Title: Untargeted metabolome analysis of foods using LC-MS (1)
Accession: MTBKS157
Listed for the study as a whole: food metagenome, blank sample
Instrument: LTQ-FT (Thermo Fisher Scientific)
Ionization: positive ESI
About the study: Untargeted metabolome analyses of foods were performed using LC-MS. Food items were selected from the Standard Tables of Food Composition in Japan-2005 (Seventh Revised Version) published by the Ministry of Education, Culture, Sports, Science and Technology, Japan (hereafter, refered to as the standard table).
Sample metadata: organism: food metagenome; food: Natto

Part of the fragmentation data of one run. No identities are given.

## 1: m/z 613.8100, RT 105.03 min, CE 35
```text
(595.4856 47)
(578.1652 100)
(528.2799 8)
(508.5276 27)
(337.7839 20)
(325.2802 16)
(295.3598 20)
(201.1645 17)
```

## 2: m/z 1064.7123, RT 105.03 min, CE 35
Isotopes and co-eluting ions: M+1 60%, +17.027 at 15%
```text
(1047.5016 56)
(1030.0596 38)
(952.3086 48)
(936.5334 10)
(934.5487 28)
(906.6099 52)
(905.7365 26)
(888.0588 44)
(836.1785 18)
(794.5123 49)
(793.5194 19)
(724.1899 40)
(708.6132 16)
(706.0130 13)
(700.4576 100)
(699.3006 40)
(681.3654 29)
(654.7857 45)
(610.4814 36)
(574.0662 29)
(551.5765 76)
(520.4161 93)
(472.5514 52)
(455.3764 11)
```

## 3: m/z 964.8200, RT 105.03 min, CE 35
```text
(797.5682 41)
(756.4796 52)
(652.4802 29)
(577.8052 100)
(442.0068 32)
```

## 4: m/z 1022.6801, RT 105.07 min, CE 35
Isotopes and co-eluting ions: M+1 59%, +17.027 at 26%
```text
(1004.5638 74)
(994.3943 7)
(986.4774 8)
(923.5977 6)
(909.6135 26)
(907.5745 4)
(891.5983 28)
(889.7267 4)
(873.6753 3)
(863.5054 14)
(796.3715 3)
(794.5986 8)
(778.5939 5)
(760.3995 4)
(699.5743 4)
(685.4343 100)
(681.4947 12)
(679.3651 6)
(671.4542 14)
(667.4593 9)
(663.3056 6)
(653.3758 4)
(645.0917 3)
(582.2668 14)
(572.4591 3)
(564.0736 6)
(554.3940 11)
(536.2484 6)
(469.2559 6)
(441.3135 13)
(425.2534 4)
(395.1322 3)
```

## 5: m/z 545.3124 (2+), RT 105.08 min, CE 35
```text
(977.7155 25)
(976.5474 50)
(959.6228 20)
(958.6584 39)
(863.3864 12)
(849.4631 5)
(846.5791 12)
(845.5161 46)
(827.5009 5)
(773.6109 6)
(739.6534 9)
(738.4570 35)
(720.6655 5)
(718.4617 5)
(607.3423 5)
(537.0964 22)
(536.4487 100)
(531.3350 7)
(527.8458 7)
(523.7470 7)
(522.5665 5)
(514.5435 4)
(509.5268 14)
(496.7906 7)
(489.4738 14)
(488.8486 40)
(480.7247 7)
(479.6416 8)
(474.0706 8)
(465.7892 4)
(432.5935 7)
(425.3279 8)
(423.4830 86)
(402.6456 7)
(387.3167 4)
(369.8329 13)
```

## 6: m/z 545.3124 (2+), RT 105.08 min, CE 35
```text
(980.5698 18)
(979.4868 70)
(977.6030 26)
(962.5051 14)
(961.6277 32)
(960.9175 19)
(959.7208 12)
(958.9417 12)
(943.4903 11)
(933.4268 11)
(866.6498 10)
(852.3875 20)
(849.6373 24)
(848.3522 84)
(846.4756 19)
(830.3449 10)
(742.5295 9)
(741.3685 34)
(739.3994 17)
(723.4623 9)
(610.3244 11)
(538.0773 100)
(536.8577 44)
(533.0856 9)
(510.9817 18)
(490.3582 19)
(489.3742 22)
(475.6219 10)
(466.5029 13)
(433.7540 9)
(426.3778 11)
(424.8173 23)
(423.7903 37)
(370.8372 9)
(362.3994 8)
(352.1215 8)
```

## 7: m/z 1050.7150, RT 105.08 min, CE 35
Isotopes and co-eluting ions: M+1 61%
```text
(1033.7241 100)
(1024.1029 13)
(987.0795 42)
(938.3085 18)
(920.7124 32)
(909.1168 29)
(892.5923 41)
(847.1763 20)
(825.7570 12)
(823.4381 12)
(822.8215 20)
(789.5066 15)
(780.3605 13)
(685.7564 50)
(668.1652 8)
(560.4317 11)
(555.1165 13)
(479.0912 5)
(409.9138 6)
```

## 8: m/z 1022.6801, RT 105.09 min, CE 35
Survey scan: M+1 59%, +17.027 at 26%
```text
(1005.6597 79)
(1004.6073 13)
(995.6501 17)
(987.2278 8)
(924.6193 7)
(910.5093 24)
(892.4905 48)
(864.5272 13)
(863.4474 20)
(846.8536 6)
(800.8689 9)
(795.5258 8)
(794.7339 9)
(779.1743 10)
(751.1505 10)
(696.5692 7)
(695.8503 7)
(686.5305 99)
(685.3868 100)
(682.5255 7)
(681.8971 10)
(672.5510 44)
(671.7924 14)
(668.5493 7)
(664.4666 9)
(583.5232 6)
(582.2828 28)
(564.0243 6)
(555.3385 12)
(536.3193 8)
(527.5298 6)
(526.4220 7)
(470.2785 6)
(441.2373 24)
(423.5160 10)
(395.1468 6)
```

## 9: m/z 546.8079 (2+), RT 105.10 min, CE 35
```text
(980.4417 19)
(979.5421 53)
(978.5992 10)
(977.6024 19)
(962.5957 12)
(961.4438 44)
(959.3270 13)
(943.7943 10)
(933.5827 18)
(866.4859 12)
(852.4880 17)
(849.5908 30)
(848.4302 56)
(846.4305 7)
(742.4561 10)
(741.3595 36)
(739.4778 9)
(610.3060 13)
(538.5615 24)
(537.8928 78)
(536.9800 53)
(533.2391 7)
(525.1108 17)
(524.2755 100)
(516.5569 8)
(511.3516 7)
(509.8265 13)
(497.3204 9)
(495.7719 12)
(489.4594 22)
(475.7238 9)
(466.8941 16)
(426.9531 11)
(424.6530 19)
(423.6435 17)
(352.2929 11)
```

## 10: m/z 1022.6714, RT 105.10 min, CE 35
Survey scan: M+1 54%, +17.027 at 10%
```text
(1004.6377 53)
(994.6409 7)
(909.6298 16)
(909.0172 3)
(891.5264 21)
(873.6512 4)
(863.5414 8)
(796.2717 3)
(794.4404 8)
(778.4515 4)
(699.4899 3)
(685.4946 100)
(681.4196 8)
(679.4504 3)
(671.3838 14)
(667.3224 6)
(663.3296 4)
(582.4036 10)
(570.4924 4)
(564.2546 3)
(554.4175 6)
(469.2463 6)
(451.0810 3)
(441.2190 9)
(433.1721 3)
(395.1248 4)
```

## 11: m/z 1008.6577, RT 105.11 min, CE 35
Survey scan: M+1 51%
```text
(990.7683 62)
(990.1565 21)
(980.4099 5)
(909.5422 14)
(895.3732 19)
(891.3405 4)
(877.5166 27)
(859.3433 3)
(849.4244 16)
(782.3679 5)
(780.5602 14)
(778.2731 5)
(764.4382 8)
(685.4742 100)
(681.3456 7)
(671.5389 49)
(667.5028 21)
(663.2042 8)
(653.4620 6)
(649.2951 4)
(631.4626 4)
(581.9954 3)
(568.2712 10)
(554.3494 12)
(550.1885 6)
(540.4703 8)
(536.4087 8)
(507.9386 8)
(455.2399 7)
(441.1819 14)
(423.1741 4)
(395.2746 3)
```

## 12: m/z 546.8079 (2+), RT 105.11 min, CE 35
```text
(981.5523 34)
(980.4700 40)
(979.4655 46)
(963.1506 11)
(962.2566 42)
(961.1378 17)
(868.6010 9)
(866.5657 14)
(852.2851 18)
(850.5086 25)
(849.5320 35)
(848.5620 49)
(743.3566 16)
(742.4221 10)
(741.6095 44)
(740.9425 12)
(722.9666 18)
(611.5554 9)
(542.0654 11)
(539.6496 17)
(539.0104 22)
(538.0954 100)
(533.0639 14)
(529.5074 9)
(525.6320 39)
(524.7939 39)
(515.5479 11)
(510.7885 24)
(496.6301 19)
(493.8754 10)
(475.3139 14)
(468.3922 12)
(427.0583 23)
(424.9076 18)
(416.8918 14)
(352.3348 11)
```

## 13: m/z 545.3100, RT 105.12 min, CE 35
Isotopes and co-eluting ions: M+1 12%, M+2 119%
```text
(536.5062 16)
(523.7946 100)
(517.3654 4)
(515.8882 6)
(514.0880 4)
(509.4612 12)
(508.4416 4)
(501.7919 12)
(495.3252 7)
(488.8994 5)
(466.5621 3)
(423.3528 5)
```

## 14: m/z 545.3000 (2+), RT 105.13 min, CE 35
```text
(976.5022 5)
(958.5724 4)
(845.4494 4)
(537.0102 3)
(536.2064 8)
(527.1627 5)
(524.0050 100)
(523.2576 30)
(522.1039 3)
(517.2026 8)
(515.9354 7)
(514.8636 5)
(514.2197 6)
(509.2943 11)
(508.4225 4)
(501.9482 12)
(495.2695 13)
(488.8606 3)
(487.4598 5)
(486.3949 5)
(473.7311 4)
(423.4529 7)
```

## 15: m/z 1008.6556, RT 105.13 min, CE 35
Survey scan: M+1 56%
```text
(990.7450 56)
(990.1097 12)
(980.7676 12)
(972.7166 6)
(909.5726 10)
(895.5151 32)
(877.4056 17)
(859.4574 8)
(849.4924 16)
(796.6071 3)
(794.3029 4)
(780.4089 9)
(778.3405 5)
(764.3909 7)
(762.4669 5)
(746.4675 3)
(686.0457 6)
(685.4178 100)
(681.5261 12)
(671.4048 46)
(667.4589 16)
(649.1646 9)
(572.5598 9)
(570.8154 5)
(568.5566 9)
(554.6389 8)
(546.3706 3)
(536.1541 15)
(441.3097 14)
(419.4308 4)
```

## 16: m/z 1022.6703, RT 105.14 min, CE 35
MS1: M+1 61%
```text
(1004.6528 47)
(1003.9111 10)
(994.4641 5)
(986.7379 4)
(977.5681 11)
(976.0781 16)
(923.5564 7)
(909.4595 12)
(891.6301 25)
(890.4733 9)
(863.5563 19)
(804.4921 15)
(796.4036 5)
(794.6097 20)
(776.5572 6)
(733.6099 5)
(699.7131 14)
(695.4412 9)
(685.4293 100)
(681.7031 7)
(681.0555 11)
(672.0311 8)
(667.5444 12)
(663.6775 9)
(640.6779 9)
(582.0251 7)
(554.3842 4)
(552.4344 5)
(516.4695 10)
(508.2154 6)
(477.1821 5)
(409.9952 3)
(395.0761 5)
(356.2126 4)
(338.1928 15)
(302.8920 6)
```

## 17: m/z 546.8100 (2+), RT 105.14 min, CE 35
```text
(980.6404 4)
(979.5198 8)
(977.3981 4)
(962.5605 3)
(961.4667 6)
(849.5917 5)
(848.4804 8)
(741.5070 5)
(538.0280 12)
(536.9587 21)
(531.6781 3)
(527.9605 3)
(525.5112 7)
(524.5399 100)
(523.7352 17)
(517.7493 6)
(516.5054 10)
(514.8550 6)
(510.6019 3)
(509.6727 16)
(505.7766 4)
(502.4161 5)
(501.5189 4)
(495.9673 12)
(489.5783 5)
(488.1154 5)
(467.0967 5)
```

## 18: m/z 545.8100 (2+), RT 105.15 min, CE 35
```text
(537.0223 4)
(536.3277 12)
(531.9578 3)
(527.5768 8)
(525.1937 5)
(524.4288 52)
(523.7382 100)
(517.3406 9)
(516.2143 11)
(515.3450 4)
(514.4481 8)
(509.9022 4)
(509.2978 14)
(508.3527 8)
(502.4729 7)
(501.6328 10)
(496.4615 3)
(495.5025 17)
(492.8417 3)
(489.2341 5)
(487.2294 8)
(486.2807 8)
(467.2079 6)
(466.3071 4)
```

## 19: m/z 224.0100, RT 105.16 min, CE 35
```text
(200.7292 6)
(182.8610 100)
```

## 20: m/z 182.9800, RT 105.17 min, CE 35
```text
(141.8360 100)
```

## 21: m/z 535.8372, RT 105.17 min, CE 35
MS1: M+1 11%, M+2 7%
```text
(527.4684 20)
(524.1056 24)
(523.3528 25)
(517.1052 8)
(515.6943 53)
(514.6171 7)
(513.9836 30)
(512.7241 6)
(511.9859 52)
(508.5522 10)
(505.7174 29)
(504.4260 16)
(503.1257 24)
(493.6757 11)
(489.7603 11)
(487.9673 8)
(486.2805 83)
(424.0193 100)
(405.4774 9)
(377.9994 13)
(366.3605 13)
(276.3139 4)
(169.0716 6)
```

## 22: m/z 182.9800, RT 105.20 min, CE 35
```text
(141.8227 100)
```

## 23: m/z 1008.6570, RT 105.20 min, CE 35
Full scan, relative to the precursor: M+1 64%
```text
(990.6548 56)
(987.5562 5)
(985.4756 4)
(980.3656 11)
(924.2101 9)
(895.5104 15)
(893.4921 19)
(891.6250 7)
(879.6852 9)
(877.5551 22)
(849.8413 4)
(794.5592 8)
(780.7006 18)
(763.9296 12)
(685.5149 100)
(681.4207 8)
(671.2753 41)
(667.4598 27)
(653.4265 5)
(649.3190 12)
(601.1674 4)
(568.4521 8)
(554.3403 10)
(550.2427 13)
(536.2155 4)
(508.1718 8)
(473.4308 5)
(469.0800 5)
(437.3458 4)
(360.4133 4)
(310.0148 3)
```

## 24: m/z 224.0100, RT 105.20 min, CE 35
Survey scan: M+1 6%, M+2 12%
```text
(200.8611 7)
(182.8830 100)
```

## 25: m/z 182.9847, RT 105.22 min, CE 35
```text
(141.8222 100)
```

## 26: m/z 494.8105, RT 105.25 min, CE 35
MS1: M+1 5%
```text
(471.3784 13)
(453.8532 100)
```

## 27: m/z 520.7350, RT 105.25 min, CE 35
```text
(507.2789 4)
(499.5781 4)
(497.2271 7)
(479.7433 100)
```

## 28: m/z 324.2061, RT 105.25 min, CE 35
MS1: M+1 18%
```text
(283.1589 4)
(268.1370 100)
```

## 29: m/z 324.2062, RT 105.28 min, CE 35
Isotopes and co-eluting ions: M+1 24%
```text
(304.0061 3)
(268.1294 100)
```

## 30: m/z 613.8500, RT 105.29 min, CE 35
```text
(605.0063 6)
(604.1376 17)
(602.2173 24)
(599.7643 14)
(598.4000 15)
(597.7839 26)
(596.7239 33)
(595.9515 35)
(592.8919 54)
(591.6828 45)
(590.2792 73)
(588.5728 12)
(577.3003 11)
(573.3271 23)
(572.4482 100)
(570.5682 20)
(569.0910 37)
(557.0867 34)
(555.8882 22)
(554.8460 22)
(549.7267 5)
(548.2018 20)
(542.3316 25)
(541.2839 42)
(539.8636 6)
(538.7766 16)
(531.1328 9)
(524.6367 11)
(523.7796 77)
(521.4685 15)
(491.5054 3)
(471.5110 17)
(430.0862 10)
(307.3791 6)
(305.1361 7)
```

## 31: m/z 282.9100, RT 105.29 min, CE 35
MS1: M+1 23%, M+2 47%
```text
(267.0517 4)
(265.0417 10)
(262.0471 8)
(247.2661 6)
(241.9308 100)
```

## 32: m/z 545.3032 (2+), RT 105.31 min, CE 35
```text
(977.6160 7)
(536.3858 11)
(531.4619 13)
(527.3907 4)
(524.4881 51)
(523.6924 100)
(517.9083 6)
(517.2419 16)
(515.8900 10)
(514.2387 5)
(509.4338 11)
(503.8151 7)
(501.9717 4)
(500.2941 3)
(499.5230 8)
(495.9109 9)
(487.5972 12)
(479.8962 4)
(479.0165 4)
(467.2468 3)
(459.8607 3)
(459.0858 3)
(457.6168 4)
(446.8277 5)
(429.7988 7)
(423.5577 4)
(405.2498 6)
(366.1841 3)
```

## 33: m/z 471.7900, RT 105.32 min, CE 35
```text
(471.7928 6)
(462.3850 20)
(461.0592 12)
(459.9121 23)
(458.6526 21)
(457.7641 25)
(453.9143 56)
(452.9748 11)
(451.8701 11)
(451.0455 100)
(449.8037 16)
(448.5490 44)
(442.3615 6)
(440.8358 7)
(431.6927 24)
(430.7556 24)
(430.0727 18)
(425.9284 12)
(423.8139 5)
(352.3157 3)
(327.1882 3)
(218.0993 3)
(163.0731 3)
```

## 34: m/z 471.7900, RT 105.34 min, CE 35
```text
(471.7960 6)
(467.8543 4)
(466.7184 5)
(462.1886 24)
(460.4190 21)
(457.8304 4)
(457.2206 5)
(453.9010 100)
(452.8190 6)
(451.7705 16)
(450.9980 81)
(449.6644 15)
(448.4419 9)
(447.4172 9)
(445.9083 15)
(444.5350 4)
(443.0023 6)
(439.2532 11)
(435.3437 5)
(431.8681 22)
(431.0015 23)
(430.1228 24)
(426.6768 9)
(425.3459 7)
(419.9951 6)
(384.3048 5)
```

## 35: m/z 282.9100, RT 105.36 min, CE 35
```text
(271.8462 3)
(271.0605 11)
(267.1085 7)
(266.0818 11)
(265.0594 19)
(262.9218 7)
(262.0494 21)
(247.0760 4)
(241.9576 100)
```

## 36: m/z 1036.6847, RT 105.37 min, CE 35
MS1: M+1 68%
```text
(1018.5355 26)
(999.1300 50)
(962.3464 29)
(923.5624 100)
(905.4946 33)
(843.5887 64)
(792.6466 69)
(764.3074 33)
(742.0968 36)
(695.4043 61)
(685.5775 92)
(677.1967 52)
(596.3740 17)
(483.4569 43)
(395.2587 31)
```

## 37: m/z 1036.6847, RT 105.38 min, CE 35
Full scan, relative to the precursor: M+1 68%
```text
(1019.8407 90)
(1018.6190 64)
(992.8088 100)
(906.5887 79)
(697.3956 46)
(686.5161 76)
(522.4896 26)
(337.3332 19)
```

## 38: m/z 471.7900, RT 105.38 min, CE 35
```text
(467.7667 6)
(465.2279 5)
(462.7717 18)
(461.9884 20)
(460.7091 6)
(459.3018 8)
(458.0723 24)
(457.0851 12)
(454.4129 4)
(453.7575 100)
(452.0658 9)
(451.1527 74)
(448.6725 18)
(445.1144 9)
(443.9515 16)
(440.1703 4)
(435.5017 4)
(434.4098 4)
(431.7212 14)
(430.3997 36)
(429.2114 9)
(426.2456 15)
(424.9816 4)
(419.7085 3)
(410.1313 3)
(392.3753 5)
(381.9221 4)
(329.8831 3)
```

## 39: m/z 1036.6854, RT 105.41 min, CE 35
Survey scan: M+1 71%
```text
(1021.0256 98)
(1018.7440 64)
(810.3319 47)
(685.5632 100)
(570.3744 27)
```

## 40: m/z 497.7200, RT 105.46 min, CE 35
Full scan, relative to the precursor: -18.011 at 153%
```text
(490.0114 6)
(489.2268 17)
(488.2715 25)
(486.2352 48)
(484.8272 29)
(479.6792 100)
(477.7008 18)
(476.5685 16)
(475.0815 8)
(474.1802 19)
(470.5720 8)
(469.6623 9)
(467.7618 5)
(461.3659 50)
(460.2146 38)
(456.9638 21)
(455.9341 18)
(451.9947 10)
(451.2287 22)
(449.3092 7)
(423.9931 13)
(419.9606 12)
(415.3230 4)
(413.7283 7)
(407.8824 10)
(389.1512 4)
(363.7976 5)
(351.9171 11)
(348.2745 8)
(195.1214 7)
(183.1206 6)
```
